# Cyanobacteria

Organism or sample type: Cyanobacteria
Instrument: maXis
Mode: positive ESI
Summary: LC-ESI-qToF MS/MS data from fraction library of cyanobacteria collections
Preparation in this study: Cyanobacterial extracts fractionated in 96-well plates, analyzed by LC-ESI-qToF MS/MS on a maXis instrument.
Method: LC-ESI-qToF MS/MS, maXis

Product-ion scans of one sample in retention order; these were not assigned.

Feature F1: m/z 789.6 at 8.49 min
mz,intensity
789.5,999
659.3,46
227.0,42
330.3,39
367.2,39
288.9,34
136.9,33
309.3,31
568.2,31
314.0,29

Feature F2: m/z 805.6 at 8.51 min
mz,intensity
805.5,999
227.0,30
803.5,28
805.4,20
185.2,16
805.7,15
186.2,15
679.4,12
300.2,11
463.1,11

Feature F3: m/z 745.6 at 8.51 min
mz,intensity
745.5,999
709.4,101
220.9,78
258.9,59
191.0,54
236.9,54
171.1,51
743.4,51
391.2,50
417.3,49

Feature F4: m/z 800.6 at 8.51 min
mz,intensity
185.2,999
800.6,470
166.5,303
227.0,303
242.9,303
716.3,303
187.2,285
159.1,280
287.8,280
752.5,274

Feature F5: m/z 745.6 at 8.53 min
mz,intensity
745.5,999
709.4,45
227.0,39
742.4,25
743.5,24
288.9,21
226.9,18
745.4,18
278.9,17
337.0,16

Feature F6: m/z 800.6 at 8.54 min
mz,intensity
185.2,999
227.0,872
673.3,670
246.9,489
434.9,468
800.8,468
753.4,446
697.6,436
159.0,425
186.2,425

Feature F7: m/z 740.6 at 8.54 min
mz,intensity
288.9,999
310.3,761
309.3,653
309.3,495
135.0,485
199.1,445
264.9,445
379.3,445
522.3,425
559.1,406

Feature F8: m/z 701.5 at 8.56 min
mz,intensity
701.5,999
659.3,562
660.3,259
226.9,250
661.3,226
425.4,156
424.9,154
566.9,151
699.4,132
547.8,121

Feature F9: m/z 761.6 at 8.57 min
mz,intensity
761.5,999
759.6,75
226.9,69
474.4,69
339.5,55
719.9,53
226.9,52
246.0,52
252.9,50
631.5,50

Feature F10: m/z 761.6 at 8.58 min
mz,intensity
761.5,999
227.0,18
288.9,17
757.7,15
159.0,13
761.8,12
219.1,12
308.0,12
691.3,12
185.2,11

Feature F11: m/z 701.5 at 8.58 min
mz,intensity
701.5,999
659.3,65
660.3,35
338.3,35
216.9,34
430.9,32
506.1,31
677.4,31
569.8,30
159.0,30

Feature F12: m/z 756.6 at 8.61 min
mz,intensity
185.2,999
756.5,412
186.2,322
711.4,273
262.9,241
603.4,220
431.0,208
227.0,204
720.4,204
184.1,200

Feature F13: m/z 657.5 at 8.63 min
mz,intensity
657.5,999
549.4,56
657.4,50
295.0,48
401.2,47
584.9,47
655.8,47
657.6,46
245.1,45
277.2,45

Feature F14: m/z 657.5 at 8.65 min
mz,intensity
657.5,999
272.2,80
615.8,76
310.9,73
657.4,70
657.7,67
226.9,64
288.2,62
175.1,60
347.2,56

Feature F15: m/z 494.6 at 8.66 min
mz,intensity
494.6,999
492.5,87
226.9,80
460.3,69
494.3,68
494.8,66
135.0,64
240.9,61
220.9,57
350.3,53

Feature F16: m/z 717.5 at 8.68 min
mz,intensity
717.5,999
717.8,12
713.5,12
514.1,11
185.2,10
559.3,10
215.2,9
279.9,9
370.9,9
639.7,9

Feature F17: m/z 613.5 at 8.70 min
mz,intensity
613.4,999
552.5,70
613.2,62
519.8,60
613.5,57
300.6,56
573.4,56
339.1,55
197.1,52
549.2,52

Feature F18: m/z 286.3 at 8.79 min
mz,intensity
286.3,999
284.3,172
220.9,68
268.3,55
120.9,54
113.1,46
282.0,37
203.2,35
286.3,35
173.0,34

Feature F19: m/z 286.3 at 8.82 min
mz,intensity
284.3,999
286.3,949
102.1,122
179.0,55
174.9,54
284.4,53
145.7,48
147.1,46
63.6,45
127.1,45

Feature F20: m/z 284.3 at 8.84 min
mz,intensity
284.3,999
133.1,37
156.1,37
111.1,36
126.1,35
172.2,35
245.2,34
248.4,32
63.0,32
226.9,30

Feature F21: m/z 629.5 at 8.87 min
mz,intensity
629.4,999
471.3,42
142.9,23
288.9,20
227.0,18
424.9,16
195.0,13
312.3,12
447.2,12
492.9,12

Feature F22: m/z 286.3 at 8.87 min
mz,intensity
286.3,999
284.3,463
284.3,124
163.0,85
283.6,85
116.1,78
127.0,77
130.1,74
104.4,72
222.9,65

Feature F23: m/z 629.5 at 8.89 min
mz,intensity
629.4,999
159.0,44
142.9,39
227.0,33
492.9,32
452.3,29
186.2,27
220.9,27
584.2,27
192.2,26

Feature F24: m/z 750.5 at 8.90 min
mz,intensity
709.4,999
711.4,466
710.4,437
227.0,160
712.4,152
696.4,150
322.9,108
636.4,102
497.1,98
708.6,94

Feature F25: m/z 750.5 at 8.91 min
mz,intensity
709.4,999
710.4,570
711.4,479
712.4,284
706.9,123
600.3,104
193.1,102
210.0,95
651.9,93
359.3,91

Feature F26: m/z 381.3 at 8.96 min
mz,intensity
381.3,999
378.4,83
301.2,81
189.0,76
353.1,65
243.9,62
122.9,61
242.9,61
370.3,61
297.9,60

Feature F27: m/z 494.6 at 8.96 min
mz,intensity
494.6,999
492.6,88
159.0,77
138.3,60
233.2,59
364.2,57
346.4,53
226.3,52
474.8,52
227.0,51

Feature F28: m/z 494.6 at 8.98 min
mz,intensity
494.6,999
381.3,150
459.3,76
227.0,72
423.3,66
460.3,53
144.1,51
242.3,48
487.3,48
277.1,47

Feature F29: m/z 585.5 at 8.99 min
mz,intensity
585.4,999
582.7,82
427.3,79
349.8,75
520.1,74
311.9,69
582.4,68
218.9,65
585.3,64
305.2,61

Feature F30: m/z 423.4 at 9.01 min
mz,intensity
423.3,999
288.9,173
330.2,67
263.1,57
373.8,54
359.2,51
364.8,51
220.9,50
369.5,50
347.8,49

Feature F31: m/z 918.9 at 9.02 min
mz,intensity
226.9,999
566.0,546
528.8,523
507.5,500
288.9,476
497.3,476
505.9,476
321.9,465
425.2,453
430.9,453

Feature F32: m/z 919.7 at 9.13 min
mz,intensity
919.6,999
430.9,333
262.9,264
142.9,231
492.9,222
161.0,217
227.0,213
706.0,204
291.9,199
915.7,194

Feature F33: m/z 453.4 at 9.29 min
mz,intensity
453.3,999
218.9,29
431.7,29
97.3,28
129.8,27
385.7,27
92.2,27
184.9,26
235.8,25
249.1,25

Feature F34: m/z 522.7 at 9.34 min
mz,intensity
522.6,999
504.5,62
480.3,61
264.9,57
293.2,56
190.9,54
270.3,54
244.1,53
87.3,52
277.1,52

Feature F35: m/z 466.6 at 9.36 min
mz,intensity
466.5,999
466.6,131
466.3,98
465.0,80
267.6,79
365.1,79
248.9,69
287.1,66
243.1,62
464.3,62

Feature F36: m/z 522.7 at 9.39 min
mz,intensity
522.6,999
184.9,55
321.9,55
425.5,55
476.9,52
255.6,49
295.1,49
185.1,47
324.0,46
162.2,43

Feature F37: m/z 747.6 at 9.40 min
mz,intensity
709.4,999
710.4,428
747.5,346
711.4,322
642.4,68
712.4,64
693.4,62
488.8,59
653.7,59
678.5,57

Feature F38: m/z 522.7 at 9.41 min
mz,intensity
522.6,999
520.6,81
519.6,60
522.6,60
520.8,52
214.7,46
324.8,44
182.9,41
356.8,41
271.3,40

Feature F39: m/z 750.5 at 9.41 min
mz,intensity
709.4,999
711.4,482
710.4,454
712.4,169
747.5,104
748.5,48
693.3,44
226.9,41

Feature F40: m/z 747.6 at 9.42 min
mz,intensity
709.4,999
711.4,347
710.4,263
747.5,240
226.9,129
523.2,73
540.9,56
709.5,54
706.6,53
712.4,52

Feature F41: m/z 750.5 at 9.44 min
mz,intensity
709.4,999
711.4,632
710.4,562
712.4,201
750.4,104
747.5,79
693.3,71
653.3,58
713.4,52
748.5,47

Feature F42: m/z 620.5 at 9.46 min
mz,intensity
620.4,999
620.2,81
584.4,60
617.6,60
617.9,57
609.9,52
618.4,51
529.7,50
309.3,49
418.3,49

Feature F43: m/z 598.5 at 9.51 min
mz,intensity
598.4,999
227.0,120
596.6,116
159.0,110
587.9,88
598.8,86
235.1,84
588.4,84
596.4,84
380.8,83

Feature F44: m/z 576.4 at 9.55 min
mz,intensity
576.4,999
574.4,84
573.4,65
576.1,57
574.9,55
485.3,54
573.9,52
430.9,47
565.9,45
573.5,45

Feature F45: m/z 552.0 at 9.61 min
mz,intensity
188.1,999
550.4,971
543.4,885
543.9,842
546.6,799
341.4,728
510.0,699
485.7,657
159.0,628
417.2,628

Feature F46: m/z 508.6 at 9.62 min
mz,intensity
508.6,999
226.9,140
306.9,82
508.3,82
395.2,73
457.2,66
336.5,65
284.3,63
425.4,63
470.4,62

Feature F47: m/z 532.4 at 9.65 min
mz,intensity
532.4,999
530.4,113
226.9,96
529.4,74
173.2,65
371.2,64
190.1,63
233.2,60
232.1,56
500.2,52

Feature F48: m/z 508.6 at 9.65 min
mz,intensity
508.6,999
184.9,126
508.6,126
133.1,114
230.9,103
265.2,97
159.0,93
475.3,93
237.1,91
306.9,91

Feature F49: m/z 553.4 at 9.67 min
mz,intensity
553.4,999
173.2,72
352.9,71
276.9,67
272.2,65
543.4,62
543.9,60
551.6,59
216.9,56
532.4,56

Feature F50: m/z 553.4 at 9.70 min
mz,intensity
553.4,999
553.6,100
551.7,83
188.1,78
461.8,67
551.3,67
483.3,64
553.7,64
165.2,63
553.2,63

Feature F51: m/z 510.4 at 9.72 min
mz,intensity
508.6,999
510.3,918
510.6,163
507.3,87
492.6,46
398.8,45
366.2,42
322.1,41

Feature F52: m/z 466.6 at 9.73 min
mz,intensity
466.5,999
379.2,110
365.1,91
215.1,86
464.9,84
216.3,80
354.8,80
405.0,79
219.1,77
463.3,74

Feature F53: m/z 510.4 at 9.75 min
mz,intensity
508.6,999
510.3,471
510.6,80
499.4,60
288.1,57
488.8,53
508.4,51
466.2,48
144.1,46
326.9,45

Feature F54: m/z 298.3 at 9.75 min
mz,intensity
298.3,999
160.0,71
203.5,68
130.1,63
160.8,61
281.2,57
95.6,54
254.1,54
296.2,46
184.9,44

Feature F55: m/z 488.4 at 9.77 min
mz,intensity
488.3,999
421.3,65
288.9,64
351.2,64
135.1,62
424.9,61
277.2,59
479.2,59
284.8,58
362.8,58

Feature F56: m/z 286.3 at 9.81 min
mz,intensity
286.3,999
284.3,145
108.1,80
269.2,65
286.1,55
215.2,52
159.1,51
108.7,50
172.1,48
220.9,47

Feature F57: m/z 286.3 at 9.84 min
mz,intensity
286.3,999
284.3,111
209.1,79
206.1,68
191.1,67
224.0,62
220.9,60
286.3,60
111.1,58
238.9,55

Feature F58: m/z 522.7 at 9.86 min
mz,intensity
522.6,999
270.3,61
520.6,53
519.5,52
268.3,49
389.9,46
304.2,43
115.4,42
456.8,42
359.9,41

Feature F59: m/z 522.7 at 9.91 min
mz,intensity
522.6,999
184.9,64
520.6,43
355.3,37
380.6,36
478.8,32
205.2,30
522.4,30
300.9,30
509.9,30

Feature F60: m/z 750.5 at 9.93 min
mz,intensity
709.4,999
711.4,623
710.4,433
712.4,178
693.4,45

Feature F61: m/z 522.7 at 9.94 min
mz,intensity
522.6,999
493.5,105
520.6,72
388.2,36
184.9,34
474.2,31
474.8,30
411.9,29
493.0,28
520.4,28

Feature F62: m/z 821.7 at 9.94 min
mz,intensity
821.6,999
817.5,75
142.9,71
233.2,66
754.6,66
430.9,64
456.8,64
821.4,64
806.8,61
329.2,59

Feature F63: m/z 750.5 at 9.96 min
mz,intensity
709.4,999
711.4,543
710.4,507
712.4,185
750.4,60
713.4,58

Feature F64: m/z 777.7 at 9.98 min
mz,intensity
777.6,999
227.0,177
362.9,121
523.3,113
774.4,113
539.8,111
142.9,105
371.2,105
215.1,103
507.6,103

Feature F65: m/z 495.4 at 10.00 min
mz,intensity
495.3,999
495.6,223
227.0,45
362.9,19
159.0,12
252.9,12
492.6,12
473.7,11
339.7,10
428.2,10

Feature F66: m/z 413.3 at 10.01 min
mz,intensity
413.3,999
411.5,346
301.1,157
302.2,67
353.8,66
371.2,64
413.3,59
331.6,58
410.5,57
275.2,53

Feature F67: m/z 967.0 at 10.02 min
mz,intensity
494.6,999
495.3,583
495.6,414
496.3,274
227.0,218
966.9,185
216.9,129
496.6,110
493.8,98
495.5,91

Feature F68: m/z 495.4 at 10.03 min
mz,intensity
495.3,999
495.6,634
227.0,99
362.9,63
312.3,45
270.3,43
159.0,39
492.5,29
188.1,26
138.7,25

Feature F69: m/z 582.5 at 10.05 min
mz,intensity
582.4,999
159.0,49
579.6,43
447.9,43
446.9,41
579.9,36
173.2,30
451.4,30
443.9,29
547.4,27

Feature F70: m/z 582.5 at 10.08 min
mz,intensity
582.4,999
227.0,96
379.9,77
582.8,75
159.0,63
311.9,57
282.3,56
253.9,55
116.1,52
320.9,52

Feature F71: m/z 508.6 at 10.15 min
mz,intensity
508.6,999
159.0,75
256.3,67
439.2,66
508.3,61
254.1,57
88.9,52
474.3,52
347.8,50
464.2,49

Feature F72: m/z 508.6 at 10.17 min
mz,intensity
508.6,999
256.3,94
256.3,71
270.3,65
227.0,58
506.6,56
371.2,51
274.1,44
475.8,39
294.8,37

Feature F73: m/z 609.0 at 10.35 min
mz,intensity
609.1,999
226.9,579
509.3,532
600.4,514
272.7,486
430.9,486
576.9,458
577.3,458
539.2,439
353.3,430

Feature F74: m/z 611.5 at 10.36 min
mz,intensity
611.4,999
608.9,85
313.3,53
609.4,48
610.0,48
226.9,45
611.3,41
404.9,37
611.7,35
429.3,35

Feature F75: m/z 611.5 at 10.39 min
mz,intensity
611.4,999
404.9,54
608.9,44
337.9,43
610.0,42
282.3,40
300.3,40
201.0,36
609.4,36
509.3,34

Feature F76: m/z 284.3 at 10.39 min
mz,intensity
284.3,999
227.3,72
177.4,57
118.1,53
258.4,52
96.7,51
261.9,51
199.9,46
186.8,41

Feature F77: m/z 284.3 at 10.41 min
mz,intensity
284.3,999
260.1,77
243.9,67
181.8,66
238.9,65
117.1,63
249.4,59
146.9,58
122.1,57
266.3,53

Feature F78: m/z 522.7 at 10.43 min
mz,intensity
522.6,999
270.3,112
520.6,77
320.9,56
388.9,49
285.3,41
385.2,37
284.2,35
184.9,34
269.3,34

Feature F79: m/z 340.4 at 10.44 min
mz,intensity
340.4,999
338.3,122
324.4,81
156.1,73
340.4,70
97.1,65
298.3,65
190.9,61
301.1,61
165.1,60

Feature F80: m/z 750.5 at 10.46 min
mz,intensity
709.4,999
711.4,570
710.4,521
712.4,175
693.3,73
227.0,57
713.4,50

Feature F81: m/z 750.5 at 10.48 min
mz,intensity
709.4,999
710.4,618
711.4,591
712.4,218
713.4,80
695.4,51
693.4,49
227.0,46

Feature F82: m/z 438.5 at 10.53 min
mz,intensity
438.5,999
371.2,31
242.3,26
438.2,18
438.4,17
388.6,16
438.4,14
282.6,14
301.1,13
436.5,13

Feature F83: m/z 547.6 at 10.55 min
mz,intensity
547.5,999
545.5,183
545.5,160
545.4,118
547.3,105
320.9,92
532.9,90
243.0,87
343.1,83
430.9,82

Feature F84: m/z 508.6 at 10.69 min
mz,intensity
508.6,999
506.6,60
227.0,42
371.2,42
442.3,37
508.3,36
507.1,35
422.3,35
306.9,32
362.9,31

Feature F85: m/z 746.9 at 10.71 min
mz,intensity
709.4,999
710.4,458
711.4,221
142.9,122
746.8,118
227.0,93
693.4,89
744.8,81
744.7,76
159.0,75

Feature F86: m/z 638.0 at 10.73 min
mz,intensity
227.0,999
430.9,647
362.9,598
159.0,526
638.0,289
498.9,250
566.9,250
108.0,220
487.3,207
431.9,191

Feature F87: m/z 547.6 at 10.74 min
mz,intensity
547.5,999
545.5,136
545.4,31
544.5,19
159.0,14
226.9,13
487.6,13
544.0,13
154.0,12
374.1,11

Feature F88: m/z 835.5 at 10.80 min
mz,intensity
227.0,999
566.9,472
631.5,446
702.9,340
159.0,246
430.9,233
498.9,226
362.9,215
634.9,178
768.5,169

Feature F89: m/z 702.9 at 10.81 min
mz,intensity
430.9,999
227.0,936
362.9,421
159.0,348
632.5,257
631.5,183
498.9,159
566.9,157
699.0,148
701.4,136

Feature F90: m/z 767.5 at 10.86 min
mz,intensity
227.0,999
430.9,367
566.9,340
631.5,314
362.9,272
498.9,268
767.5,268
159.0,177
765.5,129
699.5,121

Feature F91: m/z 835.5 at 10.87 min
mz,intensity
226.9,999
631.5,329
702.8,308
835.4,288
566.9,267
634.9,197
159.0,189
430.9,182
498.9,161
227.9,136

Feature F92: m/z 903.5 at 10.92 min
mz,intensity
227.0,999
631.5,314
430.9,240
767.4,197
159.0,163
566.9,146
903.4,146
903.6,133
498.9,120
770.9,116

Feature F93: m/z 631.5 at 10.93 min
mz,intensity
631.5,999
227.0,346
362.9,326
159.0,318
430.9,271
142.9,228
498.9,89
294.9,84
357.1,81
128.7,64

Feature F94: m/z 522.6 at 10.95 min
mz,intensity
522.6,999
270.3,27
520.6,22
388.9,13
252.9,13
520.3,10
522.7,10
167.2,9
227.0,9
519.3,9

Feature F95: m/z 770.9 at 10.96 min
mz,intensity
227.0,999
498.9,360
631.5,300
159.0,294
566.9,285
362.9,195
228.0,147
430.9,127
142.9,120
767.4,117

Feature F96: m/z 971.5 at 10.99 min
mz,intensity
227.0,999
362.9,423
631.5,274
438.5,243
971.4,199
295.0,188
702.9,180
159.0,158
229.0,156
632.5,156

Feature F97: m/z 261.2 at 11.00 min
mz,intensity
261.1,999
259.1,94
76.0,83
261.3,69
51.9,66
71.8,66
219.1,63
259.3,63
53.5,61
259.0,59

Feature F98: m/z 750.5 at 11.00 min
mz,intensity
709.4,999
710.4,538
711.4,480
712.4,269
227.0,213
746.8,156
750.5,132
748.9,130
750.4,110
695.3,99

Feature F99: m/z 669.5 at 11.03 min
mz,intensity
669.5,999
631.5,284
227.0,128
632.5,119
430.9,116
362.9,107
283.3,64
159.0,49
633.5,44
667.4,44

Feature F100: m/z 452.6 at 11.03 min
mz,intensity
452.5,999
370.8,75
452.3,65
452.8,61
320.9,59
450.5,57
414.3,55
127.1,53
452.5,53
452.4,52
